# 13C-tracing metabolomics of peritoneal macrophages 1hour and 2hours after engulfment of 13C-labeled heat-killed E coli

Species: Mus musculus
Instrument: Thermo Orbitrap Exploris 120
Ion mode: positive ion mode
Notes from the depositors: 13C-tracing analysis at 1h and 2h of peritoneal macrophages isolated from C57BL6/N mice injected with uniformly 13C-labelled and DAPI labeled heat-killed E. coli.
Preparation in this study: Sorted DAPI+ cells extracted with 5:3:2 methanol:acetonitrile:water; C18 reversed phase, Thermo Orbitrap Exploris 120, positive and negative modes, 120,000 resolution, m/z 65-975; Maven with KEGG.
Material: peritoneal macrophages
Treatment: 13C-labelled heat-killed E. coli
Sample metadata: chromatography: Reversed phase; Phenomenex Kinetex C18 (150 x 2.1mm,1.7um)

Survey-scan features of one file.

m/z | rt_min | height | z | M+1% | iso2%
230.175 | 1.89 | 6.9e4 | - | - | -
176.952 | 1.89 | 6.7e4 | - | - | -
302.305 | 1.89 | 6.4e4 | - | - | -
243.196 | 1.89 | 4.5e4 | - | - | -
85.076 | 1.90 | 1.6e5 | - | - | -
371.240 | 1.90 | 1.3e5 | - | - | -
251.162 | 1.90 | 7.0e4 | - | - | -
411.304 | 1.90 | 6.6e4 | - | - | -
269.211 | 1.90 | 6.5e4 | - | - | -
279.019 | 1.90 | 5.3e4 | - | - | -
223.130 | 1.90 | 4.3e4 | - | - | -
221.190 | 1.90 | 4.2e4 | - | - | -
367.209 | 1.90 | 5.5e5 | 1 | 20 | -
327.217 | 1.90 | 4.3e5 | 1 | 20 | -
186.981 | 1.90 | 3.2e5 | - | - | -
349.258 | 1.90 | 1.8e5 | 1 | 23 | -
140.996 | 1.90 | 9.8e4 | - | - | -
390.285 | 1.90 | 8.8e4 | - | - | -
119.528 | 1.90 | 7.7e4 | - | - | -
253.177 | 1.90 | 4.8e4 | - | - | -
184.986 | 1.91 | 8.3e5 | - | - | -
141.983 | 1.91 | 1.9e5 | - | - | -
213.185 | 1.91 | 1.3e5 | - | - | -
183.078 | 1.91 | 7.9e4 | - | - | -
233.078 | 1.91 | 7.8e4 | - | - | -
790.558 | 1.91 | 6.0e4 | 1 | 54 | -
270.063 | 1.91 | 5.6e4 | - | - | -
197.117 | 1.91 | 4.3e4 | - | - | -
90.507 | 1.91 | 8.5e5 | - | - | -
111.522 | 1.91 | 7.2e5 | - | - | -
174.957 | 1.91 | 1.9e5 | - | - | -
89.008 | 1.91 | 1.1e5 | - | - | -
232.137 | 1.91 | 1.1e5 | - | - | -
353.145 | 1.91 | 8.1e4 | - | - | -
268.063 | 1.91 | 6.5e4 | - | - | -
133.530 | 1.91 | 5.6e4 | - | - | -
216.196 | 1.91 | 4.7e4 | - | - | -
143.107 | 1.91 | 4.5e4 | - | - | -
293.999 | 1.91 | 4.2e4 | - | - | -
378.249 | 1.91 | 4.2e4 | - | - | -
132.531 | 1.92 | 4.0e5 | - | - | -
111.519 | 1.92 | 2.9e5 | - | - | -
91.505 | 1.92 | 2.6e5 | - | - | -
209.013 | 1.92 | 1.0e5 | - | - | -
219.195 | 1.92 | 9.5e4 | - | - | -
335.106 | 1.92 | 7.8e4 | - | - | -
215.983 | 1.92 | 4.7e4 | - | - | -
434.305 | 1.92 | 4.1e4 | - | - | -
295.152 | 1.92 | 7.2e4 | - | - | -
200.164 | 1.92 | 4.8e4 | - | - | -
526.293 | 1.92 | 4.4e4 | - | - | -
399.764 | 1.93 | 2.0e5 | 2 | 58 | -
318.191 | 1.93 | 4.8e4 | - | - | -
176.954 | 1.93 | 4.0e4 | - | - | -
113.017 | 1.93 | 4.8e5 | - | - | -
244.191 | 1.93 | 4.5e5 | 1 | 17 | -
525.375 | 1.93 | 2.4e5 | - | - | -
384.296 | 1.93 | 7.4e4 | - | - | -
389.251 | 1.93 | 7.0e4 | - | - | -
141.091 | 1.93 | 5.6e4 | - | - | -
385.183 | 1.93 | 4.7e4 | - | - | -
133.033 | 1.93 | 4.5e4 | - | - | -
229.216 | 1.93 | 4.3e4 | - | - | -
346.222 | 1.93 | 4.1e4 | - | - | -
131.534 | 1.93 | 9.9e5 | - | - | -
226.180 | 1.93 | 5.0e5 | 1 | 14 | -
266.173 | 1.93 | 2.5e5 | - | - | -
175.169 | 1.93 | 1.2e5 | - | - | -
135.081 | 1.93 | 5.3e4 | - | - | -
367.269 | 1.93 | 5.1e4 | - | - | -
185.989 | 1.93 | 4.8e4 | - | - | -
109.516 | 1.93 | 4.5e4 | - | - | -
369.263 | 1.94 | 1.8e5 | 1 | 27 | -
199.130 | 1.94 | 9.6e4 | - | - | -
250.619 | 1.94 | 9.6e4 | - | - | -
290.269 | 1.94 | 9.1e4 | - | - | -
367.173 | 1.94 | 7.3e4 | - | - | -
301.285 | 1.94 | 6.1e4 | - | - | -
230.106 | 1.94 | 6.1e4 | - | - | -
188.979 | 1.94 | 5.2e4 | - | - | -
157.159 | 1.94 | 5.1e4 | - | - | -
231.251 | 1.94 | 4.2e4 | - | - | -
423.235 | 1.94 | 4.1e4 | - | - | -
369.352 | 1.94 | 4.0e4 | - | - | -
405.285 | 1.94 | 8.9e5 | 1 | 24 | -
524.371 | 1.94 | 7.7e5 | - | - | -
422.311 | 1.94 | 5.7e5 | 1 | 22 | -
450.343 | 1.94 | 2.7e5 | 1 | 30 | -
207.018 | 1.94 | 2.5e5 | - | - | -
400.764 | 1.94 | 1.6e5 | - | - | -
251.619 | 1.94 | 8.0e4 | - | - | -
508.376 | 1.94 | 7.5e4 | - | - | -
482.361 | 1.94 | 6.4e4 | - | - | -
316.285 | 1.94 | 5.5e4 | - | - | -
362.217 | 1.94 | 4.3e4 | - | - | -
357.246 | 1.94 | 4.1e4 | - | - | -
403.233 | 1.95 | 7.1e5 | 1 | 20 | -
429.273 | 1.95 | 2.0e5 | - | - | -
365.193 | 1.95 | 5.3e4 | - | - | -
120.026 | 1.95 | 9.7e4 | - | - | -
272.258 | 1.95 | 6.4e4 | - | - | -
311.221 | 1.95 | 5.1e4 | - | - | -
181.122 | 1.95 | 4.9e4 | - | - | -
397.183 | 1.95 | 4.2e4 | - | - | -
245.211 | 1.96 | 2.0e5 | - | - | -
388.306 | 1.96 | 1.1e5 | - | - | -
267.193 | 1.96 | 1.1e5 | - | - | -
383.204 | 1.96 | 5.6e4 | - | - | -
186.222 | 1.96 | 5.5e4 | - | - | -
255.159 | 1.96 | 4.0e4 | - | - | -
227.201 | 1.96 | 3.3e5 | 1 | 20 | -
344.280 | 1.96 | 1.2e5 | - | - | -
184.001 | 1.96 | 7.3e4 | - | - | -
237.147 | 1.96 | 5.2e4 | - | - | -
526.377 | 1.96 | 4.0e4 | - | - | -
288.290 | 1.97 | 1.3e5 | - | - | -
197.154 | 1.97 | 1.1e5 | - | - | -
179.143 | 1.97 | 4.9e4 | - | - | -
343.295 | 1.97 | 5.1e5 | 1 | 23 | -
365.278 | 1.97 | 2.3e5 | 1 | 21 | -
215.164 | 1.97 | 9.0e4 | - | - | -
401.266 | 1.97 | 8.2e4 | - | - | -
173.154 | 1.97 | 4.5e4 | - | - | -
371.316 | 1.97 | 4.2e4 | - | - | -
502.293 | 1.98 | 2.8e5 | 1 | 30 | -
186.131 | 1.98 | 1.6e5 | - | - | -
214.180 | 1.98 | 1.3e5 | - | - | -
227.164 | 1.98 | 9.3e4 | - | - | -
236.162 | 1.98 | 8.4e4 | - | - | -
99.081 | 1.98 | 6.8e4 | - | - | -
249.221 | 1.98 | 5.3e4 | - | - | -
298.274 | 1.98 | 5.2e4 | - | - | -
244.263 | 1.98 | 5.0e4 | - | - | -
425.268 | 1.98 | 4.9e4 | - | - | -
125.096 | 1.98 | 4.6e4 | - | - | -
334.186 | 1.98 | 4.6e4 | - | - | -
181.988 | 1.98 | 4.6e4 | - | - | -
442.337 | 1.98 | 8.1e4 | - | - | -
414.321 | 1.98 | 5.4e4 | - | - | -
425.767 | 1.98 | 4.5e4 | - | - | -
410.238 | 1.98 | 4.4e4 | - | - | -
636.461 | 1.98 | 4.4e4 | - | - | -
246.152 | 1.98 | 5.3e5 | 1 | 14 | -
163.112 | 1.98 | 4.2e5 | 1 | 11 | -
230.248 | 1.98 | 3.8e5 | 1 | 14 | -
546.353 | 1.98 | 1.0e5 | 1 | 34 | -
369.225 | 1.98 | 8.1e4 | - | - | -
526.314 | 1.98 | 7.2e4 | - | - | -
343.267 | 1.98 | 6.4e4 | - | - | -
383.259 | 1.98 | 5.8e4 | - | - | -
311.147 | 1.98 | 5.8e4 | - | - | -
415.194 | 1.98 | 5.2e4 | - | - | -
760.513 | 1.98 | 4.9e4 | - | - | -
381.188 | 1.98 | 4.6e4 | - | - | -
183.988 | 1.98 | 4.3e4 | - | - | -
216.141 | 1.99 | 2.2e5 | 1 | 11 | -
235.114 | 1.99 | 9.2e4 | - | - | -
401.761 | 1.99 | 5.6e4 | - | - | -
271.227 | 1.99 | 4.7e4 | - | - | -
447.293 | 1.99 | 4.6e4 | - | - | -
299.110 | 1.99 | 4.5e5 | 1 | 12 | -
277.128 | 1.99 | 2.1e5 | - | - | -
375.212 | 1.99 | 1.7e5 | 1 | 20 | -
213.600 | 1.99 | 1.6e5 | - | - | -
369.204 | 1.99 | 9.0e4 | - | - | -
428.194 | 1.99 | 9.0e4 | - | - | -
214.601 | 1.99 | 8.6e4 | - | - | -
195.138 | 1.99 | 7.7e4 | - | - | -
339.289 | 1.99 | 7.4e4 | - | - | -
683.471 | 1.99 | 6.3e4 | - | - | -
426.171 | 1.99 | 6.0e4 | - | - | -
235.130 | 1.99 | 5.9e4 | - | - | -
426.194 | 1.99 | 5.6e4 | - | - | -
349.199 | 1.99 | 5.3e4 | - | - | -
370.295 | 1.99 | 5.3e4 | - | - | -
346.259 | 1.99 | 5.3e4 | - | - | -
277.216 | 2.00 | 1.6e5 | - | - | -
376.306 | 2.00 | 1.4e5 | - | - | -
322.186 | 2.00 | 1.4e5 | - | - | -
369.263 | 2.00 | 1.3e5 | - | - | -
530.324 | 2.00 | 1.2e5 | 1 | 32 | -
424.766 | 2.00 | 1.1e5 | - | - | -
348.274 | 2.00 | 1.1e5 | - | - | -
327.141 | 2.00 | 1.1e5 | - | - | -
99.014 | 2.00 | 1.0e5 | - | - | -
340.231 | 2.00 | 9.9e4 | - | - | -
185.117 | 2.00 | 8.1e4 | - | - | -
411.189 | 2.00 | 6.7e4 | - | - | -
225.185 | 2.00 | 6.0e4 | - | - | -
385.167 | 2.00 | 5.7e4 | - | - | -
234.114 | 2.00 | 5.3e4 | - | - | -
293.211 | 2.00 | 4.6e4 | - | - | -
393.298 | 2.00 | 4.6e4 | - | - | -
470.309 | 2.00 | 4.6e4 | - | - | -
364.269 | 2.00 | 4.3e4 | - | - | -
357.239 | 2.00 | 4.1e4 | - | - | -
223.988 | 2.00 | 6.3e5 | - | - | -
450.343 | 2.00 | 2.7e5 | 1 | 24 | -
443.241 | 2.00 | 1.8e5 | - | - | -
155.107 | 2.00 | 9.9e4 | - | - | -
480.345 | 2.00 | 8.7e4 | - | - | -
230.106 | 2.00 | 6.1e4 | - | - | -
200.237 | 2.00 | 5.6e4 | - | - | -
350.217 | 2.00 | 5.5e4 | - | - | -
544.347 | 2.00 | 5.0e4 | - | - | -
341.157 | 2.00 | 4.7e4 | - | - | -
302.305 | 2.01 | 3.6e5 | 1 | 20 | -
318.300 | 2.01 | 7.2e4 | - | - | -
412.260 | 2.01 | 4.4e4 | - | - | -
136.022 | 2.01 | 8.0e4 | - | - | -
216.923 | 2.01 | 4.8e4 | - | - | -
272.258 | 2.02 | 2.4e5 | 1 | 17 | -
155.143 | 2.02 | 1.2e5 | - | - | -
813.548 | 2.02 | 9.4e4 | - | - | -
385.183 | 2.02 | 8.8e4 | - | - | -
241.216 | 2.02 | 8.2e4 | - | - | -
309.131 | 2.02 | 5.1e4 | - | - | -
294.240 | 2.02 | 4.7e4 | - | - | -
257.172 | 2.02 | 4.6e4 | - | - | -
69.070 | 2.02 | 1.4e5 | - | - | -
261.110 | 2.02 | 1.3e5 | - | - | -
143.143 | 2.02 | 1.1e5 | - | - | -
351.214 | 2.02 | 1.1e5 | - | - | -
354.932 | 2.02 | 8.9e4 | - | - | -
224.988 | 2.02 | 7.9e4 | - | - | -
837.548 | 2.02 | 7.8e4 | - | - | -
784.513 | 2.02 | 4.8e4 | - | - | -
193.159 | 2.02 | 4.1e4 | - | - | -
337.235 | 2.02 | 7.8e4 | - | - | -
270.315 | 2.02 | 7.5e4 | - | - | -
214.253 | 2.02 | 4.3e4 | - | - | -
295.191 | 2.02 | 4.1e4 | - | - | -
300.290 | 2.03 | 9.0e5 | 1 | 18 | -
228.196 | 2.03 | 8.8e5 | 1 | 14 | -
250.178 | 2.03 | 6.7e5 | 1 | 13 | -
416.337 | 2.03 | 3.4e5 | 1 | 22 | -
109.522 | 2.03 | 2.6e5 | - | - | -
282.279 | 2.03 | 2.6e5 | 1 | 18 | -
211.169 | 2.03 | 7.4e4 | - | - | -
335.219 | 2.03 | 5.7e4 | - | - | -
247.227 | 2.03 | 5.6e4 | - | - | -
425.251 | 2.03 | 4.1e4 | - | - | -
273.254 | 2.03 | 4.0e4 | - | - | -
372.311 | 2.03 | 9.3e5 | 1 | 20 | -
836.545 | 2.03 | 1.3e5 | - | - | -
500.379 | 2.03 | 5.5e4 | - | - | -
173.154 | 2.03 | 4.8e4 | - | - | -
374.327 | 2.04 | 9.2e5 | 1 | 18 | -
191.164 | 2.04 | 1.5e5 | - | - | -
397.325 | 2.04 | 1.8e5 | - | - | -
703.510 | 2.04 | 6.6e4 | - | - | -
721.558 | 2.04 | 6.5e4 | - | - | -
409.162 | 2.05 | 2.3e5 | 1 | 25 | -
223.064 | 2.05 | 2.1e5 | - | - | -
442.353 | 2.05 | 1.6e5 | - | - | -
158.964 | 2.05 | 1.2e5 | - | - | -
616.177 | 2.05 | 8.8e4 | 1 | 54 | -
223.169 | 2.05 | 5.3e4 | - | - | -
426.218 | 2.05 | 4.8e4 | - | - | -
284.295 | 2.05 | 4.5e5 | 1 | 22 | -
301.075 | 2.05 | 3.2e5 | 1 | 23 | -
398.327 | 2.05 | 2.5e5 | - | - | -
387.180 | 2.05 | 1.2e5 | - | - | -
404.207 | 2.05 | 8.9e4 | - | - | -
151.075 | 2.06 | 2.2e5 | - | - | -
185.190 | 2.06 | 7.6e4 | - | - | -
400.342 | 2.06 | 5.0e4 | - | - | -
167.143 | 2.06 | 4.2e4 | - | - | -
304.300 | 2.06 | 5.3e5 | 1 | 24 | -
812.544 | 2.06 | 1.7e5 | - | - | -
203.201 | 2.06 | 1.6e5 | - | - | -
277.216 | 2.06 | 1.5e5 | - | - | -
369.204 | 2.06 | 1.0e5 | - | - | -
210.185 | 2.06 | 1.0e5 | - | - | -
185.154 | 2.06 | 8.2e4 | - | - | -
348.274 | 2.06 | 8.1e4 | - | - | -
385.167 | 2.06 | 7.2e4 | - | - | -
211.132 | 2.06 | 7.2e4 | - | - | -
704.010 | 2.06 | 6.6e4 | - | - | -
99.014 | 2.06 | 6.1e4 | - | - | -
153.127 | 2.06 | 5.7e4 | - | - | -
432.764 | 2.06 | 5.4e4 | - | - | -
169.159 | 2.06 | 4.6e4 | - | - | -
411.188 | 2.06 | 4.6e4 | - | - | -
303.309 | 2.06 | 4.0e4 | - | - | -
448.342 | 2.07 | 2.3e5 | 1 | 34 | -
376.306 | 2.07 | 1.8e5 | - | - | -
375.212 | 2.07 | 1.6e5 | - | - | -
192.138 | 2.07 | 1.3e5 | - | - | -
470.309 | 2.07 | 7.8e4 | - | - | -
387.168 | 2.07 | 7.3e4 | - | - | -
788.544 | 2.07 | 5.3e4 | - | - | -
215.164 | 2.07 | 4.8e4 | - | - | -
381.243 | 2.07 | 4.2e4 | - | - | -
785.516 | 2.07 | 4.0e4 | - | - | -
124.087 | 2.07 | 9.5e5 | - | - | -
113.071 | 2.07 | 6.3e5 | - | - | -
101.071 | 2.07 | 5.8e5 | - | - | -
126.103 | 2.07 | 4.9e5 | - | - | -
110.071 | 2.07 | 4.5e5 | - | - | -
128.118 | 2.07 | 4.3e5 | - | - | -
87.092 | 2.07 | 3.8e5 | - | - | -
99.056 | 2.07 | 3.0e5 | - | - | -
153.114 | 2.07 | 2.3e5 | - | - | -
111.092 | 2.07 | 2.1e5 | - | - | -
103.087 | 2.07 | 2.0e5 | - | - | -
112.087 | 2.07 | 1.9e5 | - | - | -
97.076 | 2.07 | 1.7e5 | - | - | -
101.035 | 2.07 | 1.6e5 | - | - | -
122.071 | 2.07 | 1.5e5 | - | - | -
115.050 | 2.07 | 1.5e5 | - | - | -
155.129 | 2.07 | 1.3e5 | - | - | -
341.196 | 2.07 | 1.3e5 | - | - | -
260.168 | 2.07 | 1.1e5 | - | - | -
169.145 | 2.07 | 7.7e4 | - | - | -
838.560 | 2.07 | 6.6e4 | - | - | -
149.082 | 2.07 | 6.4e4 | - | - | -
273.242 | 2.07 | 6.2e4 | - | - | -
194.140 | 2.07 | 6.1e4 | - | - | -
87.055 | 2.07 | 6.0e4 | - | - | -
140.118 | 2.07 | 5.9e4 | - | - | -
125.071 | 2.07 | 4.4e4 | - | - | -
433.242 | 2.07 | 4.0e4 | - | - | -
139.112 | 2.07 | 4.0e4 | - | - | -
424.342 | 2.07 | 2.5e5 | 1 | 25 | -
386.327 | 2.07 | 9.6e4 | - | - | -
399.348 | 2.07 | 5.6e4 | - | - | -
790.536 | 2.07 | 5.4e4 | - | - | -
243.195 | 2.07 | 5.1e4 | - | - | -
371.327 | 2.08 | 7.0e5 | 1 | 18 | -
393.309 | 2.08 | 3.4e5 | 1 | 21 | -
255.232 | 2.08 | 1.3e5 | - | - | -
271.227 | 2.08 | 4.0e4 | - | - | -
397.333 | 2.08 | 4.0e4 | - | - | -
258.279 | 2.08 | 3.4e5 | 1 | 16 | -
407.346 | 2.08 | 2.8e5 | - | - | -
388.342 | 2.08 | 1.7e5 | 1 | 25 | -
689.560 | 2.08 | 1.1e5 | - | - | -
678.471 | 2.08 | 9.7e4 | 1 | 40 | -
225.149 | 2.08 | 7.0e4 | - | - | -
225.196 | 2.08 | 5.8e4 | - | - | -
531.242 | 2.08 | 4.5e4 | - | - | -
398.340 | 2.09 | 2.6e5 | - | - | -
785.589 | 2.09 | 2.1e5 | - | - | -
381.330 | 2.09 | 2.0e5 | - | - | -
681.496 | 2.09 | 9.9e4 | 2 | 104 | -
80.618 | 2.09 | 4.6e4 | - | - | -
558.421 | 2.09 | 4.5e4 | - | - | -
329.005 | 2.09 | 3.1e5 | - | - | -
327.008 | 2.09 | 3.0e5 | - | - | -
546.488 | 2.09 | 2.7e5 | 1 | 37 | -
311.185 | 2.09 | 1.1e5 | - | - | -
199.181 | 2.09 | 1.1e5 | - | - | -
727.565 | 2.09 | 1.1e5 | - | - | -
792.588 | 2.09 | 9.6e4 | - | - | -
331.002 | 2.09 | 8.9e4 | - | - | -
701.560 | 2.09 | 6.8e4 | - | - | -
692.523 | 2.09 | 4.5e4 | - | - | -
102.092 | 2.10 | 1.8e5 | - | - | -
792.586 | 2.10 | 8.3e4 | - | - | -
299.183 | 2.10 | 6.7e4 | - | - | -
207.174 | 2.10 | 5.4e4 | - | - | -
224.992 | 2.10 | 4.3e4 | - | - | -
298.347 | 2.10 | 2.0e5 | 1 | 23 | -
429.399 | 2.10 | 7.8e4 | - | - | -
404.124 | 2.10 | 5.9e4 | - | - | -
202.078 | 2.11 | 1.0e6 | - | - | -
353.299 | 2.11 | 1.1e5 | - | - | -
767.434 | 2.11 | 1.0e5 | - | - | -
406.338 | 2.11 | 8.2e4 | 2 | 53 | -
457.204 | 2.11 | 6.4e4 | - | - | -
330.337 | 2.11 | 1.7e5 | 1 | 23 | -
151.112 | 2.11 | 1.0e5 | - | - | -
446.254 | 2.11 | 1.0e5 | - | - | -
249.206 | 2.11 | 6.3e4 | - | - | -
636.461 | 2.11 | 5.9e4 | - | - | -
452.249 | 2.11 | 5.8e4 | - | - | -
488.300 | 2.11 | 4.9e4 | - | - | -
177.055 | 2.11 | 4.2e4 | - | - | -
851.398 | 2.11 | 9.2e5 | 1 | 58 | 19
371.363 | 2.11 | 7.4e5 | 1 | 25 | -
483.249 | 2.11 | 5.0e5 | 1 | 32 | -
846.443 | 2.11 | 4.8e5 | 1 | 53 | -
281.138 | 2.11 | 3.1e5 | - | - | -
458.254 | 2.11 | 2.8e5 | 1 | 32 | -
867.372 | 2.11 | 1.7e5 | 1 | 71 | -
545.286 | 2.11 | 1.4e5 | - | - | -
473.264 | 2.11 | 1.4e5 | - | - | -
172.170 | 2.11 | 1.4e5 | - | - | -
501.296 | 2.11 | 1.2e5 | - | - | -
505.181 | 2.11 | 1.2e5 | - | - | -
397.201 | 2.11 | 1.1e5 | - | - | -
295.118 | 2.11 | 1.1e5 | - | - | -
119.086 | 2.11 | 1.1e5 | - | - | -
476.264 | 2.11 | 9.3e4 | - | - | -
540.307 | 2.11 | 9.3e4 | - | - | -
462.249 | 2.11 | 8.6e4 | - | - | -
554.273 | 2.11 | 8.2e4 | - | - | -
549.380 | 2.11 | 6.5e4 | - | - | -
555.318 | 2.11 | 6.1e4 | - | - | -
